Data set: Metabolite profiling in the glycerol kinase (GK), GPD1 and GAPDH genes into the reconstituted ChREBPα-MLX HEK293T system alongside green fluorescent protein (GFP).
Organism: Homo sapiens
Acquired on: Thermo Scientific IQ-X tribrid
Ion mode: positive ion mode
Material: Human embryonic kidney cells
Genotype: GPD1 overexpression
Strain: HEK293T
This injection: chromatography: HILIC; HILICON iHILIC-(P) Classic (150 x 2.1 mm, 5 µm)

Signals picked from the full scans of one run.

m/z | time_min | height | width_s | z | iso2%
348.141 | 9.31 | 6.7e5 | 6 | 1 | -
104.107 | 9.44 | 2.9e7 | 9 | 1 | -
508.004 | 9.46 | 1.1e7 | 9 | 1 | 4
529.973 | 9.46 | 6.4e6 | 9 | 1 | 16
105.110 | 9.46 | 1.8e6 | 15 | 1 | -
571.000 | 9.46 | 1.5e6 | 9 | 1 | 16
104.107 | 9.49 | 2.9e7 | 6 | 1 | -
136.062 | 9.51 | 8.4e5 | 31 | 1 | -
148.061 | 9.54 | 2.3e6 | 5 | 1 | 1
305.098 | 9.56 | 4.0e6 | 8 | 1 | 2
343.054 | 9.56 | 8.3e5 | 8 | 1 | 7
104.107 | 9.59 | 1.6e7 | 8 | - | -
238.038 | 9.59 | 7.0e5 | 8 | 1 | 4
132.077 | 9.67 | 2.6e7 | 6 | 1 | -
258.110 | 9.67 | 5.4e6 | 6 | 1 | 1
118.086 | 9.67 | 3.1e6 | 19 | 1 | -
204.123 | 9.67 | 1.9e6 | 6 | 1 | -
162.113 | 9.67 | 1.8e6 | 6 | 1 | -
90.055 | 9.67 | 1.3e6 | 28 | - | -
129.066 | 9.67 | 6.7e5 | 8 | 1 | -
212.095 | 9.72 | 3.9e6 | 22 | - | -
277.103 | 9.77 | 8.3e5 | 9 | 1 | -
265.112 | 9.82 | 7.8e6 | 19 | 1 | 4
263.088 | 9.82 | 2.9e6 | 8 | 1 | 2
242.642 | 9.85 | 8.9e6 | 11 | 2 | -
249.072 | 9.85 | 1.3e6 | 8 | 1 | -
245.077 | 9.85 | 1.2e6 | 8 | 1 | -
484.277 | 9.85 | 1.0e6 | 11 | 1 | 5
613.160 | 9.88 | 5.0e6 | 9 | 1 | 10
122.071 | 9.90 | 1.1e6 | 14 | 1 | -
256.031 | 10.01 | 1.7e6 | 9 | 1 | 13
230.990 | 10.01 | 7.4e5 | 6 | 1 | 7
484.977 | 10.16 | 2.6e6 | 9 | 1 | 3
502.003 | 10.16 | 1.3e6 | 8 | 1 | 4
506.946 | 10.16 | 1.1e6 | 9 | 1 | 15
258.110 | 10.19 | 1.0e6 | 6 | 1 | -
444.032 | 10.19 | 9.5e5 | 8 | 1 | 3
228.100 | 10.27 | 1.2e7 | 55 | 1 | 1
104.107 | 10.27 | 4.2e6 | 11 | 1 | -
205.155 | 10.27 | 1.0e6 | 9 | 1 | -
260.197 | 10.29 | 2.2e6 | 8 | 1 | -
104.071 | 10.29 | 1.2e6 | 70 | - | -
171.113 | 10.29 | 8.9e5 | 144 | 1 | -
250.038 | 10.50 | 4.1e6 | 9 | 1 | 4
483.993 | 10.50 | 1.9e6 | 8 | 1 | 3
505.962 | 10.50 | 6.9e5 | 8 | 1 | 16
466.113 | 10.61 | 9.0e5 | 8 | 1 | 3
424.103 | 10.63 | 7.8e5 | 8 | 1 | -
175.144 | 10.69 | 3.1e6 | 9 | 1 | -
206.152 | 10.82 | 5.8e6 | 11 | 2 | -
523.999 | 10.95 | 1.7e6 | 9 | 1 | 4
203.150 | 11.06 | 1.6e7 | 13 | 1 | 2
189.160 | 11.40 | 9.5e6 | 11 | 1 | -
298.188 | 11.45 | 1.1e6 | 14 | 1 | -
133.097 | 11.53 | 4.6e6 | 9 | 1 | -
115.087 | 11.53 | 9.6e5 | 11 | 1 | -
185.129 | 11.61 | 1.7e6 | 14 | 2 | -
184.074 | 11.61 | 6.6e5 | 14 | 1 | -
322.077 | 11.64 | 1.7e7 | 8 | 1 | 2
360.033 | 11.64 | 7.5e6 | 8 | 1 | 6
369.250 | 11.64 | 4.9e6 | 14 | 1 | 2
344.059 | 11.64 | 2.1e6 | 8 | 1 | 2
304.067 | 11.64 | 2.0e6 | 8 | 1 | 4
228.100 | 11.66 | 1.0e7 | 14 | 1 | 1
357.250 | 11.69 | 2.0e6 | 12 | 1 | 2
179.129 | 11.71 | 8.5e5 | 13 | 2 | -
189.135 | 11.93 | 1.1e6 | 14 | 1 | -
243.158 | 11.95 | 3.1e6 | 11 | 2 | -
161.129 | 11.95 | 2.6e6 | 14 | 1 | -
132.077 | 12.22 | 9.6e5 | 13 | - | -
257.933 | 12.38 | 1.3e6 | 10 | - | -
246.181 | 12.43 | 5.1e6 | 11 | 1 | 1
84.081 | 12.43 | 1.4e6 | 6 | - | -
84.081 | 12.49 | 1.9e6 | 6 | - | -
130.086 | 12.59 | 1.1e7 | 14 | 1 | -
84.081 | 12.59 | 5.3e6 | 6 | 1 | -
102.091 | 12.59 | 1.1e6 | 14 | 1 | -
128.071 | 12.59 | 9.3e5 | 19 | 1 | 8
131.090 | 12.59 | 7.2e5 | 14 | 1 | -
147.113 | 12.62 | 2.8e7 | 14 | 1 | -
358.201 | 12.62 | 7.2e5 | 16 | 1 | 4
228.100 | 12.64 | 9.5e6 | 22 | 1 | 1
84.081 | 12.64 | 4.9e6 | 14 | 1 | -
212.095 | 12.64 | 4.8e6 | 20 | 1 | 4
175.119 | 12.96 | 1.8e7 | 17 | 1 | -
130.098 | 12.99 | 1.9e6 | 13 | 1 | -
127.098 | 12.99 | 9.6e5 | 13 | 1 | -
74.097 | 13.22 | 7.0e5 | 38 | - | -
189.135 | 13.28 | 1.4e6 | 13 | 1 | -
74.097 | 13.28 | 6.8e5 | 10 | - | -
74.097 | 13.95 | 6.8e5 | 45 | 1 | -
218.187 | 14.03 | 1.2e6 | 45 | 1 | 1
74.097 | 14.47 | 6.7e5 | 26 | - | -
208.939 | 14.92 | 2.5e6 | 20 | 1 | 1
296.919 | 14.92 | 1.1e6 | 18 | 1 | 2
314.903 | 14.92 | 7.6e5 | 17 | 1 | 2
128.954 | 14.94 | 3.2e7 | 23 | 1 | 1
234.918 | 14.94 | 1.7e7 | 18 | 1 | 1
168.946 | 14.94 | 1.5e7 | 20 | 1 | 1
274.911 | 14.94 | 1.4e7 | 18 | 1 | 1
340.883 | 14.94 | 7.7e6 | 15 | 1 | 2
380.875 | 14.94 | 4.6e6 | 15 | 1 | 2
446.847 | 14.94 | 3.5e6 | 15 | 1 | 2
318.901 | 14.94 | 2.3e6 | 16 | 1 | -
486.840 | 14.94 | 2.0e6 | 15 | 1 | 3
552.812 | 14.94 | 1.9e6 | 14 | 1 | 3
424.865 | 14.94 | 1.1e6 | 15 | 1 | 3
402.883 | 14.94 | 1.0e6 | 15 | 1 | 3
636.794 | 14.94 | 8.1e5 | 14 | 1 | 4
658.776 | 14.94 | 7.4e5 | 14 | 1 | 4
592.804 | 14.94 | 7.1e5 | 14 | 1 | 6
78.956 | 15.04 | 1.9e6 | 6 | - | -
568.786 | 15.04 | 7.5e5 | 10 | 1 | 11
396.849 | 15.07 | 1.8e6 | 10 | 1 | 7
462.821 | 15.07 | 1.2e6 | 10 | 1 | 7
502.814 | 15.07 | 7.6e5 | 10 | 1 | 8
290.885 | 15.09 | 5.2e6 | 10 | 1 | 6
356.857 | 15.09 | 2.6e6 | 12 | 1 | 6
224.913 | 15.09 | 8.6e5 | 12 | - | -
334.875 | 15.09 | 8.4e5 | 10 | 1 | 7
184.920 | 15.12 | 6.5e6 | 12 | 1 | 7
250.892 | 15.12 | 6.4e6 | 12 | 1 | 7
412.823 | 15.12 | 1.2e6 | 9 | 1 | 13
478.795 | 15.12 | 8.5e5 | 9 | 1 | 15
144.928 | 15.14 | 1.8e7 | 13 | 1 | 8
94.930 | 15.14 | 4.4e6 | 6 | - | -
306.859 | 15.14 | 3.3e6 | 9 | 1 | 14
78.956 | 15.14 | 2.8e6 | 12 | - | -
372.831 | 15.14 | 1.7e6 | 9 | 1 | 12
428.797 | 15.14 | 8.1e5 | 8 | - | -
494.769 | 15.14 | 6.8e5 | 9 | - | -
266.866 | 15.17 | 4.7e6 | 11 | 1 | 14
322.833 | 15.17 | 2.1e6 | 9 | 1 | 20
388.805 | 15.17 | 1.1e6 | 9 | 1 | 20
160.902 | 15.19 | 1.4e7 | 12 | 1 | 15
200.894 | 15.19 | 4.8e6 | 11 | 1 | 14
282.840 | 15.19 | 3.7e6 | 11 | 1 | 20
404.779 | 15.19 | 6.7e5 | 9 | 1 | 28
338.807 | 15.22 | 1.2e6 | 9 | 1 | 26
176.876 | 15.24 | 8.4e6 | 11 | 1 | 23
94.930 | 15.24 | 6.2e6 | 12 | - | -
216.868 | 15.24 | 2.9e6 | 11 | 1 | 21
298.814 | 15.24 | 2.3e6 | 9 | 1 | 27
96.928 | 15.24 | 1.1e6 | 14 | - | -
232.842 | 15.27 | 8.9e5 | 9 | - | -
314.788 | 15.27 | 7.3e5 | 9 | - | -
78.956 | 15.29 | 1.0e6 | 8 | - | -
74.097 | 15.59 | 7.6e5 | 24 | - | -
114.066 | 15.78 | 1.5e6 | 169 | - | -
74.097 | 16.00 | 8.6e5 | 21 | - | -
116.071 | 16.02 | 7.8e5 | 166 | - | -
74.097 | 16.13 | 8.1e5 | 13 | - | -
74.097 | 16.54 | 8.3e5 | 28 | - | -
128.954 | 16.59 | 8.0e5 | 5 | - | -
74.097 | 16.76 | 8.7e5 | 13 | - | -
118.086 | 16.97 | 1.3e6 | 161 | - | -
74.097 | 16.97 | 8.7e5 | 46 | - | -
128.954 | 16.97 | 7.8e5 | 7 | - | -
74.097 | 17.71 | 8.5e5 | 23 | - | -
228.100 | 17.90 | 2.8e6 | 160 | 1 | -
212.095 | 17.90 | 1.6e6 | 158 | - | -
